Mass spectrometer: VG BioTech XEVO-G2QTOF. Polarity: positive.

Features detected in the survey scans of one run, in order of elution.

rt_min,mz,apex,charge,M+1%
7.02,509.233,2.7e2,-,-
7.02,188.958,2.0e2,-,-
7.02,142.118,1.4e2,-,-
7.02,128.948,1.3e2,-,-
7.02,109.098,1.3e2,-,-
7.02,504.296,3.6e2,-,-
7.02,143.037,1.8e2,-,-
7.02,509.220,1.7e2,-,-
7.02,211.166,1.6e2,-,-
7.02,436.249,1.4e2,-,-
7.03,451.245,2.5e2,-,-
7.03,90.509,2.0e2,-,-
7.03,149.930,1.9e2,-,-
7.03,185.157,1.8e2,-,-
7.03,453.265,3.4e2,-,-
7.03,431.317,1.9e2,-,-
7.04,504.285,1.5e2,-,-
7.04,102.012,1.4e2,-,-
7.04,469.274,1.2e2,-,-
7.04,417.239,3.3e2,1,32
7.04,186.980,1.8e2,-,-
7.04,111.523,1.4e2,-,-
7.05,184.983,3.9e2,-,-
7.05,532.339,2.0e2,-,-
7.05,533.224,1.6e2,-,-
7.05,148.059,1.5e2,-,-
7.05,455.274,1.5e2,-,-
7.05,131.531,1.3e2,-,-
7.05,293.214,1.5e2,-,-
7.05,183.137,1.4e2,-,-
7.05,111.519,3.6e2,-,-
7.05,90.505,2.8e2,-,-
7.06,142.122,2.4e2,-,-
7.06,130.051,1.6e2,-,-
7.06,156.991,1.2e2,-,-
7.06,130.007,3.6e2,-,-
7.06,169.976,2.1e2,-,-
7.07,163.039,2.7e2,-,-
7.07,405.279,1.4e2,-,-
7.07,367.182,1.3e2,-,-
